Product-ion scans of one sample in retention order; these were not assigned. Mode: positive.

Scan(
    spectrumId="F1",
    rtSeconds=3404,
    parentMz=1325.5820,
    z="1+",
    ions=[(1308.2355, 30), (1281.1127, 14), (1267.2722, 17), (1266.2235, 17), (1265.1475, 15), (1194.1508, 14), (1071.2529, 34), (968.9637, 20), (816.5739, 22), (788.8394, 18), (788.1170, 20), (786.9175, 100), (774.7617, 32), (769.6954, 32), (759.9475, 17), (758.8179, 48), (746.6677, 22), (728.5557, 23), (630.9285, 25), (563.6518, 15), (541.0398, 30), (538.6558, 14)]
)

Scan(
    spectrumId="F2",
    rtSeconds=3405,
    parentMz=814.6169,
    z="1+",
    ions=[(755.6154, 3), (185.9631, 3), (184.9973, 18), (184.0229, 100)]
)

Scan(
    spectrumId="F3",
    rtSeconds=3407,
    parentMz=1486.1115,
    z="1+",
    ions=[(1427.1749, 8), (951.7350, 4), (901.8889, 4), (782.7639, 7), (768.5984, 100), (740.7590, 3), (732.7235, 12), (718.6068, 60), (627.5745, 20), (577.7045, 13)]
)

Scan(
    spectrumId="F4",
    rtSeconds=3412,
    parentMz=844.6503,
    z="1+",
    ions=[(785.5353, 11), (703.3940, 3), (661.5437, 6), (659.5963, 8), (462.3323, 6), (310.0034, 24), (308.0025, 4), (184.0731, 100), (146.9816, 3)]
)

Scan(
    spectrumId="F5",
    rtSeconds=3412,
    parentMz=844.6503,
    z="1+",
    ions=[(826.7968, 22), (786.6904, 75), (785.7385, 59), (784.5754, 9), (746.7339, 4), (703.6765, 26), (661.5727, 4), (659.6912, 100), (658.7968, 7), (645.7346, 7), (633.7045, 5), (535.7399, 5), (484.5228, 6), (463.4644, 5), (462.4105, 20), (361.3211, 4), (310.0142, 10), (309.3183, 3), (184.1145, 7)]
)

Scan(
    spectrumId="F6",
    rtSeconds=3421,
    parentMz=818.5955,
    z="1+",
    ions=[(775.5522, 16), (774.5881, 16), (759.5717, 75), (758.6140, 11), (677.5899, 19), (676.5812, 13), (633.6140, 20), (550.3859, 17), (508.4053, 3), (183.9782, 100)]
)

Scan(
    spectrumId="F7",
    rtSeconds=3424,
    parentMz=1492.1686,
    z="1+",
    ions=[(1434.1595, 9), (958.7363, 8), (957.6930, 9), (902.7516, 5), (901.7505, 4), (789.6880, 15), (788.6683, 12), (775.6819, 100), (774.6937, 90), (774.0923, 5), (749.7163, 5), (748.6649, 6), (747.6760, 4), (745.7310, 9), (744.7208, 4), (733.6326, 10), (732.6674, 13), (719.6734, 78), (718.6484, 88)]
)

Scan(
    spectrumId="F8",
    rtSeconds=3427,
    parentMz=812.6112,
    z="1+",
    ions=[(753.5623, 5), (649.6899, 5), (632.6395, 4), (631.6901, 13), (627.6003, 21), (207.9015, 3), (183.9826, 100)]
)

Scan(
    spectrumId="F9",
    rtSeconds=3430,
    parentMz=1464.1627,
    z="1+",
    ions=[(1406.2159, 8), (928.7782, 9), (927.7628, 6), (904.8601, 5), (903.7692, 5), (759.7041, 13), (758.6810, 13), (746.7102, 5), (745.7075, 64), (744.7023, 63), (735.7316, 10), (734.7138, 11), (721.7119, 90), (720.7328, 100), (719.9092, 8)]
)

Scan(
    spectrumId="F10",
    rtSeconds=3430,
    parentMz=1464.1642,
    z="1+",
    ions=[(1405.0973, 5), (927.6881, 9), (903.7041, 5), (758.6361, 12), (746.6241, 5), (745.6084, 7), (744.6355, 69), (734.6630, 12), (720.6601, 100), (719.8964, 10), (718.6476, 4)]
)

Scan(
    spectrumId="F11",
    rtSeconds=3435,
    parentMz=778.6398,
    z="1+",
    ions=[(719.4938, 3), (637.5137, 10), (490.3662, 3), (462.3340, 4), (187.0807, 10), (186.0775, 35), (185.0768, 36), (184.0731, 100), (164.0089, 5), (146.9815, 4)]
)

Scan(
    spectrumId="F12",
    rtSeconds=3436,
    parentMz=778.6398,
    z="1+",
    ions=[(760.6296, 13), (735.6221, 6), (719.5963, 5), (637.6585, 100), (593.6655, 8), (523.3902, 13), (504.4443, 3), (497.4055, 9), (490.4534, 3), (462.4072, 4), (394.3810, 7), (393.3488, 12), (392.3256, 19), (391.3426, 14), (390.3447, 20), (389.3491, 8), (388.3458, 5), (387.3501, 8), (386.3991, 4), (186.0075, 6), (185.0246, 8), (183.9970, 16)]
)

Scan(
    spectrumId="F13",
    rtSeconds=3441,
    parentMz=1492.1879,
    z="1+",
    ions=[(1433.3015, 5), (929.7830, 8), (760.7546, 16), (759.7776, 3), (748.7164, 13), (747.7116, 24), (746.7571, 100), (745.8152, 17), (744.7148, 9)]
)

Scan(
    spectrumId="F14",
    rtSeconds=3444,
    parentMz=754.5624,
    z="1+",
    ions=[(736.6055, 37), (735.6037, 7), (711.5501, 40), (695.5810, 16), (613.5797, 25), (391.3193, 42), (390.3382, 48), (389.3445, 24), (366.2606, 51), (365.2542, 100), (364.2745, 75), (267.2684, 4)]
)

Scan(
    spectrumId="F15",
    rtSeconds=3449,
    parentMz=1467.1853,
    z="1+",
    ions=[(1408.1471, 9), (930.7054, 9), (929.7107, 7), (904.7344, 8), (903.6891, 7), (761.6635, 15), (760.6580, 15), (748.6503, 4), (747.6350, 97), (746.6310, 100), (735.6691, 13), (734.6635, 14), (721.6488, 81), (720.6288, 98)]
)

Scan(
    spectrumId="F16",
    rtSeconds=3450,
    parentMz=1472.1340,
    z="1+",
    ions=[(1413.0116, 62), (1384.0588, 46), (1201.9659, 45), (934.6240, 45), (907.7412, 85), (906.9763, 84), (883.6229, 34), (849.6100, 39), (796.7681, 86), (768.9393, 39), (763.8661, 56), (751.6751, 68), (750.7876, 54), (749.6755, 100), (748.7777, 51), (746.6092, 32), (743.9795, 34), (740.7274, 77), (735.6036, 43), (721.8243, 70), (720.7704, 30), (599.0171, 37)]
)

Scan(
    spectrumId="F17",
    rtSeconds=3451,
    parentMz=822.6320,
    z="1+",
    ions=[(763.6320, 55), (639.6707, 11), (184.9668, 10), (184.0317, 100)]
)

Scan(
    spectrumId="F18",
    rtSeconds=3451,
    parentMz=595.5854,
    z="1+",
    ions=[(591.0872, 6), (537.5407, 11), (357.3429, 8), (355.0692, 21), (338.3858, 6), (327.3387, 7), (320.8235, 7), (317.2312, 6), (311.3150, 6), (310.3099, 14), (299.3054, 67), (297.8377, 6), (296.2942, 22), (285.0101, 12), (282.2787, 100), (281.2956, 45), (268.2632, 11), (246.2562, 6), (221.0823, 9), (186.7994, 7), (175.8031, 6), (101.0796, 6)]
)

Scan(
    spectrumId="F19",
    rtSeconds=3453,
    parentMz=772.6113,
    ions=[(713.5996, 4), (712.5953, 17), (711.6194, 3), (505.4036, 5), (184.9783, 14), (184.0248, 100)]
)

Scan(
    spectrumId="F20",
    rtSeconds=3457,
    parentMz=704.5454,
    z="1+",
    ions=[(686.6577, 29), (685.6752, 10), (563.5375, 3), (392.3723, 5), (391.3156, 8), (390.2984, 5), (366.2922, 54), (365.3061, 100), (364.3083, 71), (341.3372, 18), (340.3434, 30), (339.3199, 18)]
)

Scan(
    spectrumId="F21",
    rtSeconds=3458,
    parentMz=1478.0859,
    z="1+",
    ions=[(1419.2571, 4), (998.9183, 4), (952.8221, 3), (929.7947, 3), (915.8298, 11), (776.6229, 45), (760.8220, 18), (758.6168, 4), (747.7048, 5), (746.6462, 100), (744.6000, 5), (732.6923, 51), (718.6661, 5), (702.6581, 9), (392.3864, 4), (385.3518, 4), (364.3345, 3)]
)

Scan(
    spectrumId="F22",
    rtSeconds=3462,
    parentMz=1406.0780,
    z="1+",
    ions=[(926.8302, 26), (925.8833, 23), (924.8414, 10), (704.6089, 56), (703.6263, 100), (702.6270, 68), (686.5840, 3), (685.6434, 6), (563.5922, 9), (562.5900, 16), (561.5842, 12), (366.3106, 5), (365.2478, 24), (364.2755, 39), (340.3593, 11), (339.2987, 14)]
)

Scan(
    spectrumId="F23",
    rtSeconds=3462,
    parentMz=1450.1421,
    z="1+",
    ions=[(748.7255, 70), (747.7166, 100), (746.6979, 54)]
)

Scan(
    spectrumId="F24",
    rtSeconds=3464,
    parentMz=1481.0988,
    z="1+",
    ions=[(1422.1481, 18), (1334.0630, 8), (929.6721, 8), (918.7268, 13), (917.6932, 9), (779.6912, 11), (778.6102, 21), (777.4679, 12), (762.9580, 8), (761.6878, 45), (760.7933, 56), (760.1094, 7), (749.6238, 14), (748.7358, 57), (747.7349, 100), (746.6349, 79), (735.6823, 85), (734.6477, 79), (733.7063, 12), (732.6541, 14), (721.7389, 23), (720.6178, 46)]
)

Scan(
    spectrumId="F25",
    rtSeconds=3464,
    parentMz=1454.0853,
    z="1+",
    ions=[(1253.4385, 4), (1154.8320, 4), (899.3964, 4), (579.9744, 4), (389.3044, 58), (364.2607, 18), (363.2898, 4), (339.2890, 51), (279.2674, 9), (266.2838, 8), (232.2473, 4), (231.2275, 3), (185.0776, 8), (184.0729, 100), (147.0488, 3), (135.1169, 4), (125.0001, 3), (123.1181, 4), (121.1014, 6), (109.1006, 4), (95.0852, 5), (91.0531, 3)]
)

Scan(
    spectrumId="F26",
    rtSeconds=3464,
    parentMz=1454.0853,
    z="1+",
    ions=[(974.7789, 15), (924.8112, 9), (752.5461, 100), (734.6105, 4), (702.6035, 29), (611.5823, 9), (561.5625, 5), (392.3786, 4), (390.2380, 4), (389.2887, 14), (364.2417, 26), (339.2532, 3)]
)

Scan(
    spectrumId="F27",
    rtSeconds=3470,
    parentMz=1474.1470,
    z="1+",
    ions=[(1430.0541, 11), (1413.1874, 9), (1232.9352, 20), (1190.7922, 12), (1189.7245, 13), (994.9143, 22), (993.8640, 13), (912.0338, 26), (910.8622, 18), (885.6555, 13), (772.5826, 85), (771.6426, 79), (770.5980, 100), (760.7489, 7), (746.6508, 82), (703.6599, 15), (702.4327, 10), (631.7151, 31), (630.6584, 57), (629.6553, 22), (628.3438, 14), (364.2310, 11)]
)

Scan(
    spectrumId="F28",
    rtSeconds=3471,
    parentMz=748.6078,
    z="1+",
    ions=[(186.0776, 10), (185.0768, 25), (184.0732, 100)]
)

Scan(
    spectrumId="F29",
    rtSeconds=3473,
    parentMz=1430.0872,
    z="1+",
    ions=[(951.8862, 56), (950.9209, 25), (729.7079, 91), (728.7472, 100), (728.1016, 13), (711.7745, 4), (710.6943, 4), (703.6849, 54), (702.6514, 61), (684.6832, 5), (588.6968, 14), (587.6241, 17), (562.6356, 8), (561.6365, 13), (462.4045, 4), (391.3931, 19), (390.3199, 57), (365.3202, 8), (364.3009, 30), (340.3261, 11), (339.3321, 29)]
)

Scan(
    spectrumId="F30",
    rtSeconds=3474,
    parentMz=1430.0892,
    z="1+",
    ions=[(950.8585, 43), (728.6128, 100), (710.7406, 5), (702.6417, 60), (684.6393, 3), (587.6465, 15), (561.6367, 9), (462.3866, 4), (390.3195, 36), (364.3032, 17), (339.3341, 20)]
)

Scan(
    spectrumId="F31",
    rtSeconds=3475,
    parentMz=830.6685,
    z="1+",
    ions=[(813.7861, 7), (812.8344, 33), (803.3870, 10), (794.7372, 8), (787.6971, 5), (775.1520, 4), (772.6512, 22), (771.6986, 92), (770.6868, 6), (757.6981, 6), (707.6542, 8), (689.6451, 19), (668.7809, 17), (647.6262, 8), (645.6986, 81), (631.6520, 100), (630.5939, 5), (629.7557, 4), (444.4488, 4), (383.1989, 7), (382.2472, 6), (183.9562, 48)]
)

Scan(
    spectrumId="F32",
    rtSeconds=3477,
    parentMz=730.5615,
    ions=[(712.6068, 30), (392.3148, 63), (391.3254, 100), (390.2966, 60), (341.2976, 15), (340.3074, 23), (339.3177, 13)]
)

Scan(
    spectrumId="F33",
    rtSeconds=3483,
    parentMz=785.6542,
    ions=[(767.8097, 10), (726.6376, 91), (725.6845, 100), (602.6395, 14), (601.6329, 13), (184.0641, 78)]
)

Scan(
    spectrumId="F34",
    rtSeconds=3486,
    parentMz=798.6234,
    ions=[(755.5746, 11), (738.6423, 4), (185.9994, 3), (184.9975, 16), (184.0411, 100)]
)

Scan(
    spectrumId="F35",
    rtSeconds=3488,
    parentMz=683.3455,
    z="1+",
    ions=[(666.2188, 71), (664.9640, 9), (585.6187, 9), (584.6030, 4), (563.6266, 21), (562.7567, 4), (559.6186, 8), (537.5646, 19), (340.0447, 33), (309.2942, 100), (291.2761, 17)]
)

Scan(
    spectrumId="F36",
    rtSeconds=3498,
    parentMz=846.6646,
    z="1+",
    ions=[(828.8246, 4), (788.7632, 100), (787.7101, 68), (786.7366, 11), (705.7629, 11), (661.6540, 30), (184.0135, 26)]
)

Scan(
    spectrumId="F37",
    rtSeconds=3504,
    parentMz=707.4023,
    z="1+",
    ions=[(690.3019, 45), (688.9950, 4), (609.6106, 5), (351.3775, 100), (333.3979, 28), (322.0494, 39), (184.0113, 6)]
)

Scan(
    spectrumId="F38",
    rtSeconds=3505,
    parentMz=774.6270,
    ions=[(731.6046, 100), (651.6279, 7), (633.6247, 17), (481.2986, 4), (414.3381, 9), (185.0097, 10), (184.0318, 59)]
)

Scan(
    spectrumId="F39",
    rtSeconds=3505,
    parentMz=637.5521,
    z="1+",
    ions=[(619.6580, 29), (581.3527, 16), (563.6580, 4), (333.3367, 4), (311.3326, 5), (307.3219, 100), (305.3070, 7), (289.2928, 3)]
)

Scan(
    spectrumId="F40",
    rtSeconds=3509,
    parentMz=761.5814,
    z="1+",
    ions=[(761.5781, 18), (296.2756, 4), (295.2749, 10), (294.2899, 38), (184.9645, 7), (183.9816, 100)]
)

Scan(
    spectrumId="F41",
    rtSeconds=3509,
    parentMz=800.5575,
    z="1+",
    ions=[(757.6159, 100), (677.6689, 8), (659.6695, 15), (507.3607, 5), (489.3605, 3), (414.3312, 9), (184.0177, 11)]
)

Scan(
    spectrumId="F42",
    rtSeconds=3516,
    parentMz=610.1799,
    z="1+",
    ions=[(418.9958, 4), (416.0383, 3), (415.0377, 11), (401.9858, 5), (400.9852, 17), (357.0678, 4), (356.0707, 27), (355.0704, 100), (344.9775, 4), (326.9664, 3), (299.0621, 14), (286.0104, 4), (285.0102, 23), (282.0523, 5), (281.0518, 25), (266.9995, 15), (239.0956, 10), (222.0854, 5), (221.0848, 40), (149.0451, 18), (147.0659, 7)]
)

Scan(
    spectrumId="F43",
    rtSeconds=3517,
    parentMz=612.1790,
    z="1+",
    ions=[(417.0350, 13), (402.9825, 19), (401.9851, 13), (400.9843, 10), (357.0677, 100), (356.0705, 81), (355.0703, 85), (300.0622, 9), (299.0618, 15), (287.0070, 13), (286.0101, 13), (285.0099, 25), (283.0487, 14), (282.0520, 15), (281.0515, 26), (266.9992, 16), (239.0952, 13), (223.0809, 15), (222.0852, 18), (221.0846, 49), (149.0450, 27), (147.0658, 10)]
)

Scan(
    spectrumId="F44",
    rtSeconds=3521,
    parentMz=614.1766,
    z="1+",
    ions=[(419.0320, 8), (404.9803, 14), (403.9825, 9), (402.9821, 11), (359.0652, 58), (358.0679, 48), (357.0676, 100), (356.0710, 29), (355.0698, 19), (301.0584, 12), (287.0065, 17), (285.0096, 9), (283.0480, 19), (282.0514, 9), (281.0513, 9), (268.9960, 11), (241.0920, 7), (223.0807, 23), (222.0848, 13), (221.0843, 22), (151.0415, 9), (149.0448, 16)]
)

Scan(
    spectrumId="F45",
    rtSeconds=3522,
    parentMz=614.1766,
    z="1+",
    ions=[(597.1125, 5), (581.1460, 8), (375.1615, 3), (374.1601, 3), (373.0934, 6), (359.0512, 63), (358.0685, 51), (357.0680, 100), (356.0995, 27), (355.0593, 20), (283.0305, 5), (223.0200, 5)]
)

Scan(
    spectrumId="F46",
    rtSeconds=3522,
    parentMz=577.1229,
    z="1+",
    ions=[(418.9934, 17), (415.0362, 18), (400.9833, 61), (355.0692, 57), (344.9757, 13), (326.9651, 13), (299.0608, 33), (285.0096, 26), (281.0509, 46), (266.9990, 16), (264.2664, 4), (239.0947, 28), (225.0429, 7), (221.0841, 100), (207.0335, 3), (167.0553, 5), (149.0446, 58), (147.0654, 23)]
)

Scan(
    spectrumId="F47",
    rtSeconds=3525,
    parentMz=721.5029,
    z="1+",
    ions=[(705.6901, 4), (663.6096, 4), (598.7411, 5), (597.7081, 5), (581.7318, 5), (580.7452, 7), (575.7299, 3), (186.1284, 4), (185.0593, 15), (184.0227, 100)]
)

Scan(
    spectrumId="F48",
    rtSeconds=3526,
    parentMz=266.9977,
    ions=[(266.9988, 100), (251.9750, 1), (250.9674, 2), (224.9787, 3), (223.9783, 1)]
)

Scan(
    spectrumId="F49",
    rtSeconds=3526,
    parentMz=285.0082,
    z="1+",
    ions=[(285.0100, 100), (277.8294, 19), (277.7356, 26), (268.9787, 66), (268.0157, 68), (266.9995, 65), (249.0195, 23), (224.0343, 19), (154.1878, 17), (135.8389, 19), (106.9140, 20)]
)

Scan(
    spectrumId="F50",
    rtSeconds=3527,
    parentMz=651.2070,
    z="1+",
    ions=[(634.8375, 7), (633.7441, 100), (632.8449, 70), (615.7524, 11), (595.6339, 9), (593.6153, 7), (592.8387, 6), (563.1609, 17), (551.7453, 9), (509.6636, 6), (489.1379, 7), (483.1436, 6), (441.5315, 5), (429.2867, 6), (355.1760, 18), (319.3516, 6), (297.3475, 7), (283.1290, 10), (247.2023, 13), (221.1750, 16), (201.1877, 7), (157.0378, 5)]
)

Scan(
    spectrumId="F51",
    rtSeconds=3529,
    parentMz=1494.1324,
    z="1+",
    ions=[(748.6514, 44), (747.6184, 67), (746.6222, 44), (607.6138, 41), (606.6177, 100), (605.6151, 70)]
)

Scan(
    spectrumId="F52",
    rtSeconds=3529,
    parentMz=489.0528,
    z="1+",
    ions=[(418.9938, 26), (400.9836, 100), (149.0446, 26), (147.0654, 11)]
)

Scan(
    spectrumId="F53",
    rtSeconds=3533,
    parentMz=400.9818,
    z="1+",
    ions=[(386.0353, 100), (384.9943, 10), (384.2088, 12), (383.4397, 82), (382.1687, 24), (358.3700, 9), (357.7585, 26), (355.3797, 22), (341.3313, 16), (319.2060, 9), (313.1672, 11), (312.3101, 8), (311.3263, 30), (300.1405, 26), (299.2871, 9), (245.9838, 11), (209.0657, 12), (201.0884, 11), (162.1069, 9), (120.9084, 10), (97.0213, 8), (95.0002, 8)]
)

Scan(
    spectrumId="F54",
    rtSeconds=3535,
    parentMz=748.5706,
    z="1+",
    ions=[(607.5974, 100), (606.6777, 15), (605.6255, 8), (183.9926, 11)]
)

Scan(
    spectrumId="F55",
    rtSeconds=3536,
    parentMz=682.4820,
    ions=[(665.6395, 100), (664.5884, 30), (663.6623, 17), (629.5120, 12), (626.8170, 6), (622.5276, 13), (608.4280, 8), (584.7056, 13), (562.6524, 21), (558.6230, 8), (537.6961, 15), (520.5517, 7), (444.4415, 8), (442.3772, 9), (441.4127, 15), (426.4704, 9), (417.2028, 9), (398.1489, 10), (371.3528, 8), (297.2348, 89), (283.2735, 18), (199.0751, 10)]
)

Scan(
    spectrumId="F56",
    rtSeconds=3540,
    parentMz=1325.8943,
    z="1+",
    ions=[(663.5092, 100), (607.4472, 35), (551.3831, 24), (495.3059, 30), (439.2246, 7)]
)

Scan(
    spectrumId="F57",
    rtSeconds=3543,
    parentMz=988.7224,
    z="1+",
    ions=[(971.7527, 17), (970.8629, 100), (970.1102, 9), (959.3029, 7), (953.9101, 9), (944.7676, 8), (928.7797, 14), (874.7573, 9), (847.6934, 7), (836.9620, 10), (826.5067, 16), (810.6766, 12), (808.7087, 21), (796.5245, 7), (788.7128, 13), (730.6836, 7), (685.0516, 7), (664.5215, 7), (663.5803, 7), (646.6849, 32), (628.6534, 7), (352.1349, 8)]
)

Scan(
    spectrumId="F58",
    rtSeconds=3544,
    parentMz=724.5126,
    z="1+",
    ions=[(707.5679, 4), (706.6562, 17), (681.5701, 71), (667.4474, 3), (600.6317, 32), (599.6174, 23), (583.5968, 6), (578.7279, 6), (577.6683, 14), (386.3503, 7), (364.2751, 100), (361.2983, 29), (266.2943, 4)]
)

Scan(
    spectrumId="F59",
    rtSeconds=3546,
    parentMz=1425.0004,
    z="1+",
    ions=[(1406.2183, 29), (1392.8715, 26), (1353.9492, 55), (1340.3983, 51), (1270.7828, 33), (1243.8430, 38), (1198.7902, 49), (1190.3989, 100), (1156.9834, 25), (1117.5671, 62), (1086.9636, 29), (1024.9539, 60), (984.1033, 29), (969.9408, 36), (836.8472, 37), (812.8398, 46), (810.7201, 92), (790.8188, 41), (785.1034, 45), (768.7760, 36), (746.8337, 26), (563.7902, 30)]
)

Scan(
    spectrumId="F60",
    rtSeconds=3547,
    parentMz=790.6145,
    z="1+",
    ions=[(605.5925, 60), (406.3218, 16), (385.2725, 6), (186.0086, 6), (184.9998, 21), (183.9790, 100)]
)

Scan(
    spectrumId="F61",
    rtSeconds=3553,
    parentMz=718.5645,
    ions=[(700.6321, 31), (699.6519, 15), (577.5911, 64), (478.3441, 3), (394.3240, 16), (393.3251, 33), (392.3232, 24), (380.2817, 45), (379.3038, 100), (378.3028, 73), (366.3367, 5), (365.2700, 10), (364.2653, 8), (354.3013, 4), (341.3065, 13), (340.3058, 27), (339.3079, 18), (327.3081, 3), (326.3068, 7), (325.2625, 5), (183.9957, 51)]
)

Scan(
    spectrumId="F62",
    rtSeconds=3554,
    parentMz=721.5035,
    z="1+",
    ions=[(623.6894, 3), (597.6160, 6), (580.6105, 13), (184.9683, 11), (184.0135, 100)]
)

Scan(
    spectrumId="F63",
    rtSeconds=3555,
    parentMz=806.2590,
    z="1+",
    ions=[(311.0973, 6), (239.0754, 27), (238.0794, 27), (237.0790, 100), (184.0730, 11), (163.0600, 3)]
)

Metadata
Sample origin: Homo sapiens
Acquired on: LTQ Orbitrap Velos
Study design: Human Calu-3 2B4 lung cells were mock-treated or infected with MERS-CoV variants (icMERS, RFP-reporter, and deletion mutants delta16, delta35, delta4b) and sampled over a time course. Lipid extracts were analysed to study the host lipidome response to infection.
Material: Calu-3 2B4 cells
Treatment: MERS-CoV delta4b mutant infection
Method: lipidomics, positive mode
Time: 3 hours
Project: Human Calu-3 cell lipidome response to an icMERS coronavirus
